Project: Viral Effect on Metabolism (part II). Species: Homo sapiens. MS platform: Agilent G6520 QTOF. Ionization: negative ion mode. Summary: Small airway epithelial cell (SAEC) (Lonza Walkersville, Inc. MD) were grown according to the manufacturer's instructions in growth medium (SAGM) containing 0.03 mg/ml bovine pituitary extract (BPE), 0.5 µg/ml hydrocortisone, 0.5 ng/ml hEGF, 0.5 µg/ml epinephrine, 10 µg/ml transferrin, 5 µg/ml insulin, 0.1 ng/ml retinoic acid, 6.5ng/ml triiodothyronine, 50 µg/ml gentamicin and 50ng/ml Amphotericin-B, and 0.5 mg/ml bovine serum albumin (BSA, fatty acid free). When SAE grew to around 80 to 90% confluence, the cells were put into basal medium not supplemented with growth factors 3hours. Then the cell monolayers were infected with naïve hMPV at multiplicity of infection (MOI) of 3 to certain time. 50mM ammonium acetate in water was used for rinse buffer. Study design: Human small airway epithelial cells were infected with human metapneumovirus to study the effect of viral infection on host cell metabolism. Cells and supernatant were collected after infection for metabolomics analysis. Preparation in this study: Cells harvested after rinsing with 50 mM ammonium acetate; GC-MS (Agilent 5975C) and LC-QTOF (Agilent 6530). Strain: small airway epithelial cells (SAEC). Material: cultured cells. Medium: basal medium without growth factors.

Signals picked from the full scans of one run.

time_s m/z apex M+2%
9 281.248 5.4e3 -
63 249.027 6.3e3 -
95 249.028 6.2e3 -
95 454.316 4.4e3 -
98 574.488 3.7e3 28
100 1033.987 1.7e4 -
100 572.478 5.0e3 -
101 536.503 3.8e3 -
102 219.175 4.5e3 -
103 235.181 4.3e3 -
104 818.570 1.9e4 -
104 790.547 1.6e4 -
104 816.571 1.2e4 -
104 788.542 5.2e3 -
104 776.573 4.7e3 -
104 445.187 3.6e3 -
105 778.564 6.4e3 -
106 755.459 3.6e3 -
106 448.266 3.3e3 -
107 764.531 9.1e3 -
107 607.384 6.5e3 -
107 765.548 5.2e3 -
107 432.264 3.5e3 -
108 763.561 1.2e4 -
108 247.049 9.6e3 -
108 761.571 7.5e3 -
108 416.269 5.5e3 -
108 734.533 4.5e3 -
108 735.534 4.0e3 -
109 793.544 7.0e3 -
109 762.541 5.0e3 -
110 433.295 1.0e4 -
110 736.532 4.5e3 -
110 275.220 3.9e3 -
110 165.021 3.8e3 -
111 1033.988 1.4e4 -
111 1176.235 6.7e3 -
111 821.573 5.4e3 -
111 121.030 3.8e3 -
112 982.993 3.2e4 -
112 1040.038 9.8e3 -
112 955.970 8.2e3 -
112 447.276 3.1e3 -
113 572.479 9.0e3 -
113 574.489 6.7e3 25
113 407.279 6.1e3 -
113 581.367 5.6e3 -
113 122.967 3.5e3 -
114 434.294 3.5e3 -
116 434.298 3.3e3 -
120 646.612 3.9e3 -
121 538.518 6.7e3 -
123 536.503 1.3e4 -
126 389.325 4.1e3 -
126 239.237 3.4e3 -
127 336.326 8.6e3 -
127 596.524 4.0e3 -
127 343.320 3.8e3 -
128 315.289 9.6e3 -
128 341.303 6.6e3 -
130 343.165 4.7e3 -
131 59.014 1.2e4 -
131 281.248 8.3e3 -
131 253.217 5.8e3 -
132 341.108 1.4e5 -
132 363.090 1.6e4 -
132 683.223 6.9e3 11
132 385.071 3.3e3 -
133 219.175 2.6e4 -
133 445.186 1.4e4 -
133 401.128 8.4e3 -
133 205.159 6.1e3 -
133 473.219 5.4e3 -
138 377.084 2.4e4 -
138 215.033 5.6e3 -
138 699.520 3.1e3 -
139 154.947 1.5e4 -
139 698.551 4.6e3 -
139 247.047 4.0e3 -
139 285.046 3.8e3 -
140 172.957 1.9e4 -
140 136.936 4.2e3 -
141 186.974 3.6e3 -
142 119.036 1.3e5 -
142 966.997 8.2e4 3
142 283.264 3.5e4 -
142 1015.983 4.5e3 17
142 882.995 3.4e3 -
143 982.992 7.9e4 4
143 966.000 4.5e4 -
143 792.540 4.3e4 -
143 940.001 1.8e4 -
143 996.010 1.5e4 5
143 1033.988 1.3e4 -
143 125.008 1.2e4 -
143 955.972 1.2e4 38
143 241.217 4.4e3 -
143 116.928 3.6e3 -
143 311.168 3.4e3 -
143 830.597 3.3e3 -
144 820.570 4.6e4 19
144 766.535 2.0e4 -
144 806.591 1.7e4 -
144 816.572 1.6e4 -
144 844.600 1.4e4 -
144 780.576 1.3e4 20
144 791.553 1.1e4 -
144 779.569 1.1e4 -
144 848.600 1.1e4 -
144 776.570 9.9e3 -
144 699.514 7.8e3 -
144 738.511 6.3e3 -
144 616.469 6.1e3 -
144 788.541 5.7e3 -
144 737.536 5.3e3 -
144 671.466 5.1e3 -
144 832.605 4.4e3 44
144 758.567 4.2e3 -
144 802.584 3.7e3 -
144 842.586 3.7e3 -
144 618.484 3.3e3 -
145 742.537 3.0e4 -
145 724.526 2.7e4 -
145 235.180 2.5e4 -
145 233.154 2.3e4 -
145 752.555 2.1e4 28
145 761.577 2.1e4 -
145 726.541 2.1e4 -
145 750.543 1.9e4 -
145 722.511 1.2e4 -
145 744.551 1.1e4 -
145 748.530 1.1e4 -
145 768.549 1.0e4 -
145 740.522 9.9e3 -
145 728.553 9.2e3 -
145 765.563 7.7e3 -
145 236.179 5.8e3 -
145 702.534 4.9e3 32
145 482.326 4.2e3 -
145 759.565 3.6e3 -
146 264.160 1.5e4 -
148 356.102 4.4e3 -
149 714.507 2.4e4 -
149 698.511 1.5e4 -
149 716.521 1.4e4 13
149 134.047 9.9e3 -
149 696.496 4.4e3 -
149 296.081 3.2e3 -
150 700.527 3.1e4 -
150 672.495 1.7e4 15
150 688.490 9.4e3 14
150 686.476 6.6e3 -
150 712.493 3.1e3 -
155 794.949 3.8e3 -
157 744.952 3.3e3 -
159 388.154 5.0e3 -
159 247.052 4.9e3 -
161 209.069 3.2e3 -
163 489.276 4.8e3 -
163 823.548 3.7e3 -
164 797.532 2.5e4 -
164 795.517 1.1e4 -
165 799.547 2.7e4 29
165 1115.649 3.6e3 -
166 773.533 1.0e5 18
166 771.517 4.9e4 -
166 769.501 1.1e4 -
167 747.516 3.1e4 14
168 745.502 5.0e4 -
168 743.488 1.3e4 -
168 544.965 3.1e3 -
169 719.485 1.4e4 26
169 409.262 6.6e3 -
169 473.281 5.3e3 -
169 230.987 4.0e3 -
169 280.983 3.9e3 -
170 365.238 8.8e3 -
170 717.471 6.9e3 -
170 453.287 4.4e3 -
171 464.313 8.4e3 -
172 421.225 1.5e4 -
172 530.322 3.2e3 22
173 321.210 1.3e4 -
174 465.303 5.4e4 10
174 381.231 2.5e4 8
174 425.256 1.5e4 10
174 807.421 8.7e3 22
174 469.283 8.6e3 14
174 513.308 5.4e3 11
174 247.049 3.8e3 -
174 723.346 3.6e3 -
175 337.205 2.9e4 -
176 462.297 8.0e3 -
176 679.320 5.1e3 19
176 307.194 4.2e3 -
177 480.305 7.2e3 9
177 502.292 5.3e3 -
179 293.179 5.0e4 7
179 436.282 1.7e4 8
179 441.252 5.3e3 -
179 500.276 3.6e3 -
180 353.199 2.1e4 7
180 478.292 1.9e4 -
180 299.132 1.4e4 -
180 635.294 1.1e4 13
180 397.226 1.1e4 11
181 695.314 4.3e3 15
181 820.409 3.5e3 -
181 778.398 3.4e3 18
182 309.174 3.1e4 -
182 651.290 6.2e3 -
182 476.278 3.5e3 -
183 479.288 1.2e4 -
184 279.163 3.2e3 -
186 607.262 1.7e4 13
186 450.261 7.3e3 -
186 339.200 3.5e3 -
187 265.148 6.4e4 6
187 250.144 1.3e4 -
188 367.356 4.5e3 -
190 325.184 9.9e3 7
190 303.199 7.9e3 -
193 311.168 9.4e3 -
193 365.341 4.8e3 -
196 721.180 5.3e3 19
196 385.072 4.2e3 -
197 705.206 1.7e4 -
197 275.168 6.4e3 -
197 247.047 3.8e3 -
198 423.109 4.6e3 -
198 727.187 3.8e3 -
198 401.056 3.8e3 -
199 297.152 4.6e3 -
200 342.112 5.2e4 -
201 399.090 4.5e3 -
201 311.295 3.4e3 -
206 130.992 3.2e3 -
208 887.564 1.0e5 -
208 309.279 3.5e3 -
209 209.081 7.3e3 -
210 885.549 4.8e4 -
210 873.578 4.7e3 43
211 883.532 8.3e3 -
211 379.250 5.9e3 -
211 307.263 3.4e3 -
212 283.264 5.9e5 2
212 305.248 4.6e3 -
213 285.100 1.1e4 -
214 134.047 2.6e5 -
214 861.548 1.0e5 -
214 859.533 4.7e4 -
214 857.517 9.8e3 -
214 845.552 6.2e3 -
214 321.212 3.4e3 -
215 847.563 5.6e3 43
215 328.231 5.1e3 -
217 821.549 5.6e3 -
217 386.272 4.0e3 -
218 281.248 5.8e4 -
218 819.535 4.6e3 -
219 835.532 8.0e4 13
219 472.201 1.3e4 -
219 269.248 6.7e3 -
220 833.518 7.5e4 -
220 831.501 9.5e3 -
220 793.520 4.2e3 -
220 209.071 3.2e3 -
221 166.051 1.2e4 -
221 271.228 5.0e3 -
222 130.087 1.7e5 1
222 279.232 6.6e3 -
223 807.501 3.8e4 21
223 248.973 2.0e4 -
223 384.257 3.5e3 -
223 473.205 3.1e3 -
224 351.221 4.4e3 -
225 255.233 5.1e5 2
227 805.486 1.0e4 -
229 253.217 2.6e4 -
229 367.105 1.6e4 8
229 59.014 9.6e3 -
229 779.470 4.5e3 -
230 297.243 1.6e4 -
230 241.217 1.2e4 -
230 358.241 1.1e4 -
230 529.157 7.3e3 -
231 113.024 6.3e3 -
231 535.303 4.5e3 -
232 366.108 4.1e3 -
233 215.033 2.2e4 38
233 310.148 8.9e3 -
234 89.025 1.2e4 -
235 509.287 2.7e4 10
236 296.134 6.8e4 3
236 179.056 5.0e4 -
237 399.106 6.8e3 -
238 198.075 7.2e3 -
239 227.201 2.7e4 -
239 161.045 5.2e3 -
239 269.147 4.9e3 -
239 507.271 4.6e3 -
240 209.069 3.5e3 -
243 269.213 8.7e3 -
244 314.104 3.2e3 -
248 481.254 4.9e3 -
248 249.034 3.6e3 -
250 208.071 8.9e3 -
251 156.064 9.8e3 -
251 256.135 4.9e3 -
252 299.259 1.2e4 -
252 343.153 7.7e3 -
254 247.045 7.2e3 -
254 329.145 6.6e3 -
256 177.042 5.0e3 -
257 199.170 9.5e3 -
257 234.042 4.4e3 -
260 502.151 3.2e3 -
261 244.137 8.8e3 7
261 481.172 4.3e3 -
262 380.084 1.1e4 -
263 116.071 2.0e6 -
263 328.142 3.5e4 -
263 496.143 5.3e3 -
265 193.053 8.8e3 -
266 458.187 2.4e5 5
266 175.043 1.0e5 -
266 118.076 1.2e4 -
266 336.250 5.0e3 -
267 377.085 2.1e5 36
267 255.132 3.7e4 -
267 271.105 1.3e4 -
267 597.247 6.1e3 -
270 480.168 1.9e4 -
271 472.180 4.0e3 -
271 271.227 3.9e3 -
273 176.045 1.3e4 -
274 822.285 6.7e3 -
275 207.069 6.1e4 -
279 171.139 1.3e4 -
281 253.123 1.5e4 -
281 254.126 3.3e3 -
283 364.094 5.6e3 -
283 401.058 4.0e3 -
288 341.109 6.4e5 3
288 683.224 1.5e5 8
289 363.090 3.5e4 -
289 705.206 3.0e4 9
289 721.180 7.8e3 19
290 401.129 5.0e4 5
290 423.108 5.1e3 -
290 399.069 4.7e3 -
290 741.183 4.7e3 83
291 506.187 9.5e3 7
291 727.188 3.4e3 -
292 456.171 9.3e3 -
293 157.123 5.0e4 1
295 239.078 5.0e3 -
297 164.071 3.6e4 -
298 545.197 1.8e4 8
298 1151.706 1.2e4 -
298 138.019 8.2e3 -
299 114.056 3.9e4 -
299 490.158 4.7e3 18
299 567.179 3.7e3 -
301 404.103 3.0e4 -
303 129.056 2.7e4 -
305 316.115 3.7e3 -
306 840.574 7.9e3 -
306 621.303 3.9e3 -
307 203.082 1.1e5 -
307 148.044 1.7e4 -
307 599.318 1.2e4 -
307 225.067 8.7e3 -
307 838.558 4.8e3 -
307 241.038 3.4e3 -
308 842.589 7.9e3 -
309 143.107 6.2e3 -
309 415.152 4.0e3 -
309 841.576 3.8e3 -
309 836.541 3.4e3 -
312 812.543 2.2e4 -
312 814.558 1.6e4 -
312 187.134 4.8e3 -
312 429.163 3.2e3 -
313 597.302 4.4e3 -
314 247.046 1.0e4 -
314 811.529 5.9e3 -
316 249.030 5.3e3 -
317 810.527 1.1e4 -
319 788.543 9.1e4 12
320 808.509 5.2e3 -
320 115.041 3.8e3 -
321 786.528 6.5e4 -
323 784.511 9.2e3 -
323 746.530 3.5e3 -
326 230.988 3.2e3 -
329 782.493 5.4e3 -
330 760.512 6.6e4 13
334 758.496 2.6e4 -
336 718.501 3.5e3 -
